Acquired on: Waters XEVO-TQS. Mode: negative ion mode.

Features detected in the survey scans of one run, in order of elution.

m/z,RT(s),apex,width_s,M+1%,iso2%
146.731,244,2.7e6,29,-,-
155.054,244,2.4e6,18,-,-
284.374,244,1.4e6,63,-,-
266.897,244,1.4e6,40,-,-
135.783,244,1.1e6,37,-,-
135.527,244,8.1e5,16,-,-
150.765,246,6.2e6,111,-,-
498.887,246,2.6e6,13,-,-
124.195,246,2.0e6,24,-,-
283.926,246,1.8e6,16,-,-
136.040,246,1.5e6,26,-,-
60.171,246,1.5e6,16,-,-
399.091,246,1.1e6,18,-,-
123.491,246,1.0e6,24,-,-
141.289,249,5.0e6,45,-,-
150.701,249,4.4e6,58,-,-
498.759,249,1.9e6,11,-,-
498.439,249,1.6e6,32,-,-
267.089,249,1.3e6,32,-,-
118.689,249,1.2e6,13,-,-
140.969,251,8.8e6,47,-,-
140.585,251,7.7e6,37,-,-
137.000,251,1.7e6,42,-,-
140.905,254,9.3e6,42,-,-
140.713,254,9.1e6,40,-,-
141.161,254,8.1e6,40,-,-
200.573,254,3.8e6,40,-,-
201.342,254,3.5e6,40,-,-
283.734,254,2.2e6,26,-,-
123.555,254,1.8e6,42,-,-
232.647,254,1.7e6,37,-,-
499.015,254,1.5e6,50,-,-
298.842,254,1.3e6,21,-,-
201.022,257,6.8e6,45,-,-
201.214,257,6.4e6,40,-,-
150.893,257,5.9e6,105,-,-
181.047,257,4.5e6,24,-,-
180.855,257,2.8e6,18,-,-
118.945,257,2.5e6,21,-,-
119.201,257,2.2e6,18,-,-
118.753,257,2.0e6,74,-,-
180.919,257,2.0e6,32,-,-
201.982,257,1.9e6,34,-,-
399.283,257,1.9e6,29,-,-
201.726,257,1.8e6,29,-,-
201.534,257,1.7e6,32,-,-
88.790,257,1.6e6,26,-,-
220.996,257,1.6e6,18,-,-
283.862,257,1.4e6,18,-,-
136.936,257,1.4e6,45,-,-
174.837,257,1.2e6,42,-,-
220.804,257,1.2e6,29,-,-
451.134,259,1.3e7,16,-,-
450.302,259,1.3e7,11,-,-
450.237,259,1.1e7,11,-,-
451.070,259,1.1e7,18,-,-
451.262,259,8.0e6,13,-,-
158.896,259,6.1e6,16,-,-
140.649,259,6.0e6,37,-,-
158.960,259,5.5e6,11,-,-
158.832,259,5.5e6,16,-,-
158.768,259,5.2e6,8,-,-
254.606,259,5.0e6,13,-,-
140.521,259,4.8e6,32,-,-
159.088,259,4.5e6,16,-,-
158.639,259,3.8e6,13,-,-
451.390,259,3.4e6,13,-,-
158.703,259,3.2e6,11,-,-
158.575,259,3.0e6,16,-,-
451.518,259,2.8e6,13,-,-
632.540,259,1.9e6,13,-,-
201.662,259,1.7e6,34,-,-
201.918,259,1.6e6,34,-,-
178.550,262,8.4e6,129,-,-
179.447,262,4.3e6,18,-,-
126.116,262,2.6e6,40,-,-
299.098,262,2.5e6,29,-,-
180.151,262,2.3e6,34,-,-
88.918,262,2.0e6,21,-,-
201.790,262,1.9e6,37,-,-
398.899,262,1.9e6,16,-,-
298.970,262,1.9e6,18,-,-
125.988,262,1.7e6,37,-,-
398.963,262,1.7e6,24,-,-
399.155,262,1.6e6,34,-,-
203.262,262,1.5e6,29,-,-
119.009,262,1.4e6,16,-,-
298.458,262,9.8e5,26,-,-
216.450,265,7.6e6,34,-,-
200.958,265,7.5e6,34,-,-
201.150,265,4.7e6,37,-,-
200.509,265,3.4e6,40,-,-
117.217,265,1.8e6,42,-,-
478.723,265,1.8e6,24,-,-
174.901,265,1.7e6,34,-,-
202.174,265,1.7e6,34,-,-
217.987,265,1.4e6,37,-,-
398.835,265,1.4e6,16,-,-
217.923,265,1.3e6,32,-,-
134.823,265,1.0e6,18,-,-
200.765,267,6.2e6,40,-,-
201.086,267,5.8e6,32,-,-
200.637,267,5.8e6,24,-,-
200.829,267,5.2e6,42,-,-
125.860,267,2.9e6,21,-,-
202.622,267,1.8e6,34,-,-
125.604,267,1.7e6,18,-,-
171.892,267,1.5e6,18,-,-
203.326,267,1.4e6,29,-,-
146.923,267,1.4e6,21,-,-
282.582,267,1.2e6,18,-,-
89.110,267,1.1e6,16,-,-
216.514,270,1.0e7,37,-,-
217.347,270,5.8e6,40,-,-
217.411,270,3.1e6,47,-,-
202.110,270,2.4e6,16,-,-
216.322,270,2.1e6,16,-,-
233.160,270,2.0e6,18,-,-
218.115,270,1.8e6,37,-,-
172.980,270,1.5e6,18,-,-
202.558,270,1.5e6,26,-,-
218.179,270,1.5e6,42,-,-
253.261,270,1.5e6,21,-,-
125.668,270,1.4e6,18,-,-
126.180,270,1.4e6,18,-,-
298.714,270,1.4e6,34,-,-
137.256,270,1.3e6,50,-,-
61.899,273,7.0e6,21,-,-
200.894,273,6.9e6,47,-,-
61.579,273,5.9e6,21,-,-
123.939,273,3.2e6,24,-,-
217.859,273,2.6e6,32,-,-
201.854,273,2.5e6,18,-,-
124.067,273,2.4e6,21,-,-
202.878,273,2.4e6,21,-,-
201.470,273,2.1e6,13,-,-
126.052,273,1.8e6,47,-,-
123.427,273,1.7e6,53,-,-
202.366,273,1.5e6,13,-,-
136.872,273,1.5e6,29,-,-
232.839,273,1.4e6,40,-,-
233.031,273,1.4e6,16,-,-
218.051,273,1.4e6,37,-,-
88.598,273,1.3e6,21,-,-
298.586,273,1.2e6,40,-,-
116.448,273,1.2e6,21,-,-
172.788,273,1.1e6,29,-,-
135.975,273,1.1e6,21,-,-
62.155,275,5.7e6,21,-,-
61.707,275,5.6e6,21,-,-
201.278,275,4.2e6,26,-,-
61.515,275,3.7e6,21,-,-
116.833,275,3.5e6,11,-,-
117.025,275,3.2e6,18,-,-
175.029,275,2.2e6,13,-,-
202.942,275,2.1e6,37,-,-
211.457,275,2.0e6,13,-,-
203.070,275,1.9e6,16,-,-
203.006,275,1.9e6,29,-,-
146.731,275,1.8e6,21,-,-
125.732,275,1.6e6,47,-,-
172.852,275,1.4e6,16,-,-
256.078,275,1.3e6,21,-,-
399.347,275,1.3e6,34,-,-
211.585,275,1.3e6,18,-,-
200.381,275,1.1e6,18,-,-
217.283,278,1.1e7,37,-,-
62.027,278,7.3e6,24,-,-
61.963,278,7.1e6,21,-,-
61.835,278,6.3e6,24,-,-
210.945,278,4.9e6,11,-,-
216.386,278,4.7e6,29,-,-
62.283,278,2.7e6,16,-,-
61.451,278,2.6e6,16,-,-
217.539,278,2.5e6,11,-,-
203.198,278,2.4e6,26,-,-
200.445,278,2.3e6,16,-,-
202.238,278,1.9e6,21,-,-
174.773,278,1.9e6,11,-,-
171.636,278,1.9e6,29,-,-
232.775,278,1.7e6,16,-,-
477.635,278,1.4e6,13,-,-
172.724,278,1.2e6,16,-,-
62.091,280,6.9e6,24,-,-
62.219,280,5.4e6,21,-,-
210.817,280,4.6e6,16,-,-
123.811,280,3.7e6,11,-,-
123.875,280,3.5e6,42,-,-
202.814,280,2.5e6,18,-,-
146.667,280,2.4e6,21,-,-
211.329,280,2.3e6,11,-,-
124.195,280,2.0e6,18,-,-
146.859,280,1.9e6,21,-,-
173.044,280,1.9e6,18,-,-
233.096,280,1.7e6,40,-,-
217.475,280,1.7e6,45,-,-
125.476,280,1.6e6,45,-,-
147.179,280,1.6e6,18,-,-
210.881,283,5.0e6,11,-,-
114.720,283,4.5e6,21,-,-
211.073,283,4.1e6,13,-,-
210.689,283,3.5e6,16,-,-
211.201,283,3.4e6,13,-,-
210.753,283,3.3e6,11,-,-
210.561,283,2.7e6,11,-,-
114.400,283,2.4e6,37,-,-
210.433,283,2.3e6,8,-,-
123.619,283,2.3e6,50,-,-
119.073,283,2.3e6,34,-,-
116.576,283,2.1e6,40,-,-
172.916,283,1.7e6,21,-,-
499.143,283,1.5e6,24,-,-
478.979,283,1.1e6,21,-,-
142.122,291,1.2e7,21,-,-
141.930,291,1.2e7,24,-,-
141.674,291,1.1e7,21,-,-
223.429,291,1.1e7,18,-,-
306.332,291,1.0e7,16,-,-
306.460,291,6.5e6,11,-,-
306.972,291,6.2e6,13,-,-
223.493,291,6.0e6,18,-,-
306.780,291,5.7e6,16,-,-
224.069,291,5.2e6,13,-,-
306.588,291,4.8e6,16,-,-
635.484,291,4.5e6,11,-,-
223.877,291,3.5e6,16,-,-
223.749,291,3.1e6,13,-,-
223.557,291,2.9e6,24,-,-
388.656,294,1.3e7,13,-,-
553.232,294,1.2e7,13,-,-
798.831,294,1.2e7,13,-,-
141.866,294,1.2e7,21,-,-
388.976,294,1.2e7,13,-,-
798.511,294,1.2e7,13,-,-
389.104,294,1.2e7,13,-,-
389.040,294,1.2e7,13,-,-
798.575,294,1.2e7,13,-,-
799.087,294,1.1e7,13,-,-
388.592,294,1.1e7,13,-,-
389.169,294,1.1e7,13,-,-
798.895,294,1.0e7,11,-,-
471.234,294,9.9e6,13,-,-
798.959,294,9.7e6,13,-,-
717.286,294,9.7e6,13,-,-
389.233,294,9.3e6,13,-,-
306.396,294,7.8e6,11,-,-
471.298,294,7.2e6,16,-,-
635.420,294,5.7e6,11,-,-
306.716,294,5.6e6,16,-,-
224.197,294,4.0e6,11,-,-
838.003,294,3.7e6,13,-,-
307.228,294,3.6e6,16,-,-
224.005,294,3.3e6,11,-,-
143.082,294,3.0e6,16,-,-
470.913,296,1.3e7,18,-,-
798.703,296,1.3e7,13,-,-
388.784,296,1.2e7,13,-,-
717.222,296,1.2e7,13,-,-
471.106,296,1.2e7,13,-,-
635.292,296,1.1e7,11,-,-
388.720,296,1.0e7,16,-,-
799.023,296,9.6e6,13,-,-
141.610,296,9.5e6,21,-,-
553.360,296,7.6e6,13,-,-
635.356,296,7.5e6,16,-,-
389.297,296,6.8e6,16,-,-
141.545,296,6.7e6,24,-,-
471.362,296,5.9e6,18,-,-
306.844,296,5.3e6,11,-,-
306.524,296,5.2e6,11,-,-
389.361,296,4.3e6,11,-,-
306.908,296,4.1e6,13,-,-
635.676,296,3.8e6,11,-,-
837.875,296,3.7e6,11,-,-
553.488,296,3.0e6,11,-,-
141.802,299,1.2e7,24,-,-
141.481,299,9.7e6,21,-,-
142.250,299,9.7e6,24,-,-
142.314,299,8.2e6,21,-,-
140.329,299,7.7e6,11,-,-
142.890,299,3.8e6,18,-,-
410.549,299,2.9e6,29,-,-
820.785,302,1.1e7,13,-,-
656.927,302,1.0e7,13,-,-
820.721,302,1.0e7,13,-,-
820.849,302,1.0e7,13,-,-
656.735,302,9.5e6,13,-,-
656.671,302,9.4e6,16,-,-
738.537,302,9.3e6,13,-,-
820.913,302,9.2e6,11,-,-
820.657,302,9.2e6,13,-,-
820.337,302,9.1e6,13,-,-
820.465,302,9.1e6,13,-,-
656.543,302,9.0e6,11,-,-
738.985,302,8.9e6,16,-,-
820.529,302,8.6e6,13,-,-
656.607,302,8.4e6,24,-,-
656.991,302,8.2e6,16,-,-
656.479,302,8.1e6,24,-,-
738.729,302,7.9e6,16,-,-
738.601,302,7.8e6,18,-,-
738.793,302,7.7e6,13,-,-
820.209,302,7.3e6,16,-,-
574.611,302,7.2e6,21,-,-
820.977,302,7.1e6,13,-,-
574.803,302,7.0e6,16,-,-
574.867,302,7.0e6,21,-,-
657.119,302,6.8e6,11,-,-
574.931,302,6.7e6,13,-,-
820.273,302,6.6e6,13,-,-
575.123,302,6.5e6,18,-,-
657.055,302,6.4e6,16,-,-
344.870,302,6.1e6,13,-,-
656.415,302,6.0e6,18,-,-
574.355,302,5.9e6,21,-,-
426.489,302,5.9e6,11,-,-
574.739,302,5.7e6,18,-,-
656.287,302,5.3e6,21,-,-
344.550,302,5.3e6,16,-,-
344.998,302,5.1e6,11,-,-
738.217,302,5.1e6,21,-,-
575.059,302,5.0e6,24,-,-
574.419,302,4.8e6,13,-,-
657.311,302,4.8e6,11,-,-
574.547,302,4.7e6,13,-,-
821.233,302,4.5e6,21,-,-
492.486,302,4.5e6,13,-,-
508.937,302,4.5e6,21,-,-
509.001,302,4.3e6,16,-,-
492.934,302,4.2e6,11,-,-
656.351,302,4.2e6,29,-,-
492.870,302,4.2e6,11,-,-
411.125,302,4.2e6,21,-,-
575.188,302,4.0e6,21,-,-
426.681,302,4.0e6,29,-,-
427.129,302,3.9e6,13,-,-
508.873,302,3.8e6,24,-,-
427.257,302,3.6e6,13,-,-
411.061,302,3.6e6,21,-,-
656.223,302,3.5e6,21,-,-
508.808,302,3.3e6,16,-,-
492.806,302,3.3e6,21,-,-
345.254,302,3.2e6,16,-,-
738.409,304,1.1e7,13,-,-
738.665,304,9.6e6,13,-,-
738.857,304,8.4e6,18,-,-
656.799,304,7.8e6,16,-,-
656.863,304,7.5e6,16,-,-
738.473,304,7.1e6,16,-,-
739.113,304,7.0e6,21,-,-
574.995,304,6.9e6,16,-,-
738.921,304,6.6e6,13,-,-
738.345,304,6.6e6,16,-,-
739.241,304,6.4e6,16,-,-
738.281,304,6.0e6,21,-,-
426.937,304,5.9e6,16,-,-
344.934,304,5.7e6,16,-,-
657.183,304,5.7e6,21,-,-
426.745,304,5.5e6,13,-,-
508.616,304,5.2e6,11,-,-
739.049,304,5.0e6,16,-,-
739.177,304,4.9e6,21,-,-
345.062,304,4.8e6,13,-,-
410.741,304,4.8e6,16,-,-
574.483,304,4.7e6,21,-,-
344.678,304,4.7e6,18,-,-
427.065,304,4.6e6,16,-,-
344.806,304,4.5e6,18,-,-
426.617,304,4.2e6,16,-,-
427.193,304,4.1e6,18,-,-
492.742,304,4.0e6,13,-,-
657.247,304,4.0e6,11,-,-
821.169,304,3.9e6,11,-,-
508.552,304,3.8e6,18,-,-
508.680,304,3.8e6,24,-,-
427.001,304,3.7e6,16,-,-
426.361,304,3.2e6,18,-,-
410.933,304,3.1e6,11,-,-
492.998,304,3.0e6,11,-,-
410.613,307,3.7e6,18,-,-
410.805,307,3.6e6,13,-,-
114.720,312,4.6e6,42,-,-
283.478,312,4.1e6,11,-,-
217.347,312,4.1e6,13,-,-
200.829,312,3.4e6,24,-,-
118.945,312,3.3e6,13,-,-
201.086,312,3.3e6,47,-,-
118.881,312,3.2e6,13,-,-
119.009,312,3.1e6,13,-,-
220.804,312,3.0e6,8,-,-
200.701,312,2.9e6,92,-,-
119.201,312,2.8e6,11,-,-
118.817,312,2.6e6,13,-,-
119.137,312,2.6e6,18,-,-
118.753,312,2.6e6,11,-,-
298.778,312,2.1e6,26,-,-
179.062,315,9.6e6,45,-,-
178.870,315,9.1e6,58,-,-
178.934,315,8.8e6,53,-,-
178.678,315,8.6e6,42,-,-
